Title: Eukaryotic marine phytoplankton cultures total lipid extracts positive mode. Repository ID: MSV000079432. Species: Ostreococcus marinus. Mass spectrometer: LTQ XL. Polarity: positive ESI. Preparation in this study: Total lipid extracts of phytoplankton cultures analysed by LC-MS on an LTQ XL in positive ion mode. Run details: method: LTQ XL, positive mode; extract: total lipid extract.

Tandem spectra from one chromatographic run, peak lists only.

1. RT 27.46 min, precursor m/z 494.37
144.188 6
236.167 100
237.146 10
290.227 6
476.416 75
477.302 19

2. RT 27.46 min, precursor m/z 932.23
313.247 54
314.245 8
333.217 11
571.421 24
572.439 10
573.462 6
589.433 100
590.410 36
591.483 9
733.355 10
751.117 9

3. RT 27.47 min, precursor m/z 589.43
174.992 5
241.189 28
259.148 48
260.231 5
311.283 4
313.225 100
314.300 8
315.241 10
333.306 30
335.206 4
491.339 6
497.440 12
571.385 76
572.494 20

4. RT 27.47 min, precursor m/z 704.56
236.187 5
428.321 33
429.270 5
446.328 100
447.379 20
448.327 8
456.329 12
466.289 16
467.379 7
474.356 19
475.491 8
476.308 54
477.318 13
494.347 76
495.351 18

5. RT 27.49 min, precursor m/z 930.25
313.215 43
333.216 10
571.465 27
587.389 7
589.371 100
733.433 10

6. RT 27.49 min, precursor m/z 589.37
175.091 4
231.183 5
241.064 26
259.106 49
311.277 5
313.218 100
315.214 7
333.301 34
491.301 4
497.412 16
515.445 7
570.745 11
571.447 78

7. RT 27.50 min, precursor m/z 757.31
221.048 12
265.039 28
299.228 62
309.067 42
327.262 11
343.139 100
353.206 54
397.145 13
459.332 14
493.525 12
529.148 11
537.343 32
547.271 80
581.443 17
625.382 12
669.376 47
713.321 62
739.197 11

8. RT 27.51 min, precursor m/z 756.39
236.145 5
285.167 42
437.237 5
476.326 42
477.325 30
478.389 47
479.377 11
480.375 5
494.407 68
495.422 86
496.343 100
497.386 23
498.395 11
511.180 50
512.737 6
522.394 8
754.515 9

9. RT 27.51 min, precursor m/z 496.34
144.015 8
211.086 12
236.086 100
237.061 40
238.112 13
477.285 34
478.347 54
479.331 10

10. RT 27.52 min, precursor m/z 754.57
476.299 54
477.340 60
478.371 21
479.360 4
494.336 81
495.304 100
496.335 44
497.471 7
522.400 7
523.446 6

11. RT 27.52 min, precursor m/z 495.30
144.110 5
236.090 100
237.179 18
476.318 46
477.273 25
478.358 13

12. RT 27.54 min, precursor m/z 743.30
221.085 52
241.183 15
265.117 58
285.096 64
309.144 45
328.750 26
329.352 57
353.069 26
371.251 15
397.180 25
435.364 20
441.209 24
479.312 20
547.290 100
567.411 22
611.351 27
655.334 54
699.353 73

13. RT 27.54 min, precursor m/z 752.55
466.355 4
476.326 56
477.405 15
494.311 100
495.285 26
522.370 5

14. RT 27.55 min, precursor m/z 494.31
144.124 12
161.204 4
236.107 100
237.105 8
290.180 12
476.389 82
477.328 24

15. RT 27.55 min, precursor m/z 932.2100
313.249 47
314.286 7
333.243 11
571.447 25
572.398 9
589.412 100
590.408 36
591.363 5
733.353 9
734.391 4
750.533 5
751.214 5

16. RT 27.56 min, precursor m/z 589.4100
175.128 7
241.198 27
259.141 45
260.163 5
311.283 6
313.239 100
314.185 8
315.169 7
333.140 28
479.437 5
491.424 5
497.407 11
515.533 8
571.365 76
572.464 15

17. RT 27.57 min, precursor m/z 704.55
236.092 6
428.356 32
429.437 9
446.315 100
447.333 24
448.303 15
456.390 11
466.288 18
467.295 6
474.403 24
475.671 8
476.324 53
477.343 12
494.377 77
495.409 17

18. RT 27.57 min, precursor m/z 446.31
144.036 12
236.079 100
237.170 14
285.239 27
286.342 8
325.291 6
428.299 55
429.358 20

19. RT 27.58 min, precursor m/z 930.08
311.185 10
313.191 42
333.213 10
337.301 4
569.418 6
571.457 25
587.480 29
589.301 100
733.531 7

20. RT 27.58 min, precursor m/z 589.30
161.114 4
185.072 4
231.164 6
241.201 30
259.116 44
311.315 6
312.230 4
313.228 95
315.318 9
333.296 30
335.253 6
497.463 20
515.474 4
570.384 17
571.524 100

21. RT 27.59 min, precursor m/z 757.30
221.110 15
223.057 12
265.087 32
299.168 49
309.146 37
343.215 100
353.154 39
397.182 25
415.345 15
441.187 16
459.437 13
493.396 15
537.232 16
547.281 89
651.324 13
669.288 36
713.344 62
739.291 14

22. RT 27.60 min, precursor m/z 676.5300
236.155 6
325.243 4
428.310 47
429.387 11
446.341 100
447.493 27
448.312 51
449.297 14
466.308 89
467.322 19

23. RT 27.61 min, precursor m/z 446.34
144.076 9
236.084 100
237.094 10
285.228 24
325.338 9
428.267 41
429.386 14

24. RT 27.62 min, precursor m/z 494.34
144.033 5
159.005 4
162.074 4
200.045 4
236.070 100
237.133 30
241.231 4
290.198 9
476.320 55
477.285 58

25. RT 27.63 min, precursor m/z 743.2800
221.092 34
223.045 18
265.099 54
267.112 15
285.045 61
309.102 58
329.229 74
353.109 56
397.182 19
441.239 30
459.346 15
479.215 15
503.225 17
547.258 100
637.117 15
655.337 43
666.267 22
699.451 59

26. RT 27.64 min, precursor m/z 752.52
466.299 6
476.325 56
477.399 12
494.312 100
495.365 27
522.377 7

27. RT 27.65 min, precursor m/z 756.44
285.284 49
437.231 6
476.325 43
477.342 30
478.358 48
479.360 12
480.406 5
494.350 63
495.386 100
496.372 98
497.377 27
498.359 12
511.232 55
512.851 6
522.394 9
523.403 5
754.646 12

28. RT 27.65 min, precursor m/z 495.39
144.074 9
200.056 6
211.110 13
236.078 100
237.178 22
238.129 7
476.349 45
477.296 32
478.367 48

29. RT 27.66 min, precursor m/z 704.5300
236.240 7
428.368 36
429.369 7
446.290 100
447.334 21
448.362 14
456.301 11
457.401 4
466.286 19
467.264 5
474.379 25
475.478 7
476.341 50
477.348 12
494.318 75
495.331 20

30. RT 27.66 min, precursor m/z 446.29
141.020 7
144.029 7
236.163 100
237.117 8
285.292 25
286.330 5
325.235 6
428.368 53
429.349 17

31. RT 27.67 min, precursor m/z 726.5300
236.177 7
448.329 57
449.286 32
450.227 38
451.343 10
466.318 95
467.323 55
468.278 60
469.294 13
476.288 47
477.312 44
478.385 51
479.393 9
494.318 88
495.350 59
496.305 100
497.448 24
623.470 8

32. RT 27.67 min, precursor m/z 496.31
144.100 11
200.117 6
236.114 100
237.189 28
290.265 10
477.423 51
478.377 66
479.309 18

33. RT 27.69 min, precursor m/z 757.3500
221.123 17
255.117 12
265.052 45
299.094 61
309.070 58
311.339 13
343.115 97
353.190 35
397.054 28
449.281 21
459.281 14
485.099 15
503.213 21
537.449 19
547.305 100
625.409 30
669.367 66
713.357 75

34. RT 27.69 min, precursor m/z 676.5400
236.236 8
325.198 6
428.310 55
429.322 13
446.320 100
447.437 29
448.327 55
449.336 15
466.291 93
467.366 22

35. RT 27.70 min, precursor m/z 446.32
236.074 100
237.153 12
285.185 33
286.197 6
325.308 8
428.327 59
429.416 10

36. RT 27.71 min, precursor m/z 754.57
236.080 5
476.322 44
477.294 49
478.384 19
494.323 65
495.359 100
496.382 41
497.463 8
522.343 8
523.470 4

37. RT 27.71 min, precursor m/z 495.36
144.030 8
236.055 100
237.141 19
476.276 52
477.355 43
478.404 19

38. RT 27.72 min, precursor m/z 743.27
221.123 22
265.002 43
285.217 48
309.078 43
329.106 85
353.069 28
397.198 26
441.160 13
459.370 12
479.354 13
485.264 14
529.302 11
547.329 100
593.039 12
611.117 14
636.968 14
655.406 46
699.146 47

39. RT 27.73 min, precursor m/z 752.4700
466.266 5
476.356 51
477.333 12
494.303 100
495.325 27
522.395 6

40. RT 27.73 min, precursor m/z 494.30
144.069 9
200.176 4
236.081 100
237.105 6
476.309 80
477.412 23

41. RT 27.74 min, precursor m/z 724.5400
236.213 4
448.311 56
449.243 14
466.302 87
467.316 23
476.320 65
477.329 15
494.346 100
495.290 26
706.288 12

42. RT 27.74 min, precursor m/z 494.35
144.017 6
236.072 100
290.327 5
476.325 65
477.330 21

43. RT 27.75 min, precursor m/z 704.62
236.114 9
428.303 28
429.373 7
446.300 100
447.366 21
448.277 10
456.381 12
457.376 5
466.335 19
467.379 5
474.310 31
475.432 7
476.308 49
477.351 15
494.337 72
495.391 23

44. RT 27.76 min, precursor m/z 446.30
144.084 8
236.187 100
237.209 8
285.315 35
286.164 4
325.248 4
428.258 47
429.268 14

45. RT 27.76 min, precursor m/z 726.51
236.177 8
345.302 4
448.258 63
449.344 47
450.313 36
466.309 84
467.304 74
468.292 63
469.462 14
476.290 57
477.313 58
478.369 39
479.360 10
494.318 100
495.347 86
496.443 87
497.413 19
623.396 6

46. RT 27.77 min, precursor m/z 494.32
143.963 7
145.094 4
236.118 100
237.109 12
330.150 4
373.349 4
476.339 71
477.386 62

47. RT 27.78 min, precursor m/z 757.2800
220.924 22
255.267 13
264.983 29
267.139 13
299.139 76
309.118 38
343.038 56
353.084 23
386.949 15
397.033 22
485.227 12
493.481 9
503.441 13
547.263 100
625.501 9
651.124 10
669.255 37
713.278 63

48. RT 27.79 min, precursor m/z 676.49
236.201 5
325.225 5
428.332 44
429.352 9
446.348 100
447.446 25
448.335 49
449.354 10
466.281 78
467.406 17

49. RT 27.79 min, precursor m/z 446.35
144.064 7
236.049 100
237.088 7
285.250 33
286.280 4
325.312 14
369.330 5
428.312 74
429.291 21

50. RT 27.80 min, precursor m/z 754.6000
236.164 5
467.343 5
476.284 46
477.337 60
478.377 25
479.343 5
494.413 88
495.374 100
496.384 47
497.430 12
522.386 7
523.318 7

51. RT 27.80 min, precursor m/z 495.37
144.086 10
236.147 100
237.190 19
290.218 5
476.332 57
477.347 44
478.430 19

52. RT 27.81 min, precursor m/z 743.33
221.044 18
265.141 34
285.116 39
309.120 37
329.052 51
353.275 27
397.347 22
440.979 8
485.151 9
523.450 11
547.322 100
549.056 7
567.288 13
611.275 8
655.366 45
667.222 9
699.235 51
725.054 10

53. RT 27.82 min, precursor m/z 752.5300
466.309 5
476.340 53
477.319 14
494.309 100
495.344 27
522.410 7

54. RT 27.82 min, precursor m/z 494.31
144.102 9
145.011 4
236.045 100
237.079 9
290.212 5
476.291 91
477.428 23

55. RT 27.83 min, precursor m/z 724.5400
448.318 58
449.380 12
466.251 88
467.401 19
476.321 64
477.297 17
494.368 100
495.327 21
706.262 6

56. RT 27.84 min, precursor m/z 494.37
144.105 8
236.143 100
237.232 5
476.405 76
477.471 30

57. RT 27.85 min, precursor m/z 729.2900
221.012 19
265.086 45
271.139 54
309.073 50
315.154 60
353.143 36
397.189 24
441.087 11
465.197 13
485.086 12
491.077 9
503.229 24
547.293 100
553.301 13
579.182 10
597.319 19
641.372 32
685.230 81

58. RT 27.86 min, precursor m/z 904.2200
285.185 54
286.224 9
313.233 12
333.232 16
543.420 22
544.431 9
561.334 100
562.375 37
563.386 7
705.361 11
706.364 5
722.175 5
723.137 11

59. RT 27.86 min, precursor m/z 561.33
161.051 6
175.136 9
231.231 7
241.212 29
242.175 4
259.141 47
260.144 7
285.188 100
286.234 8
315.245 6
333.281 27
334.333 5
543.369 45
544.373 11

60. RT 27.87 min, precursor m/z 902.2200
285.223 50
313.311 10
333.290 14
543.374 25
561.342 100
705.386 12
722.568 5

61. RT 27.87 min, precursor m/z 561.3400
161.146 10
175.115 10
231.149 7
241.159 34
259.201 51
285.259 100
313.337 6
315.269 10
333.233 37
543.377 52

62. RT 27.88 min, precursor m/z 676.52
236.196 6
325.161 6
345.183 5
428.300 47
429.378 10
446.320 100
447.338 22
448.273 61
449.372 13
466.319 79
467.373 22

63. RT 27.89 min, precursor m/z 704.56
236.175 7
428.327 37
429.387 8
446.370 100
447.386 21
448.318 14
456.437 13
466.299 17
467.407 6
474.361 31
475.418 10
476.317 56
477.345 15
494.324 79
495.402 22

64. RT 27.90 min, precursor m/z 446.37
143.995 11
236.200 100
285.233 26
286.114 5
325.192 5
369.322 4
428.279 57
429.318 18

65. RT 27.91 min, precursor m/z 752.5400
448.303 4
466.303 5
476.312 52
477.323 13
494.362 100
495.371 24
522.384 7

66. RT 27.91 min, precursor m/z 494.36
144.113 8
162.081 11
236.063 100
237.234 7
476.376 86
477.310 25

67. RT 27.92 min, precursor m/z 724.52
236.168 5
448.314 58
449.316 15
466.299 87
467.330 19
476.332 60
477.303 15
494.338 100
495.358 25
706.248 6

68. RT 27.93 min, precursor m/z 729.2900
221.103 20
265.087 39
271.138 52
309.135 47
314.984 93
353.182 49
355.215 18
397.099 39
402.981 13
415.290 18
441.074 12
459.260 10
529.229 11
547.240 100
553.233 15
597.563 11
641.411 31
685.323 38

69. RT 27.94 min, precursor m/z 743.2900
221.148 39
265.112 27
285.112 46
309.168 50
329.124 80
353.116 29
397.198 29
441.192 25
503.174 14
523.414 19
547.214 100
567.355 13
611.278 14
655.282 53
666.197 48
667.204 21
699.461 42
709.963 18

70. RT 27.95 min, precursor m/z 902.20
259.157 4
285.254 49
313.231 6
333.241 15
543.357 24
561.339 100
705.494 9
723.156 6

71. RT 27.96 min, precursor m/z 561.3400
161.121 7
175.143 10
231.195 8
241.177 31
259.095 57
285.251 100
313.292 5
315.281 8
333.183 38
543.449 51

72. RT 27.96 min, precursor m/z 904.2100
285.196 53
286.278 7
313.241 7
333.219 15
543.402 21
544.385 8
561.315 100
562.381 32
705.379 11
722.624 7
723.334 6

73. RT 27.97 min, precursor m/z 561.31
161.125 9
175.129 6
199.144 5
231.169 5
241.118 31
259.104 54
260.186 4
285.212 100
286.271 6
315.165 8
333.245 37
543.373 41
544.500 9

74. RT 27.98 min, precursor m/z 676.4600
236.137 6
325.279 5
428.351 48
429.356 13
446.342 100
447.340 23
448.288 59
449.323 15
466.307 84
467.295 24
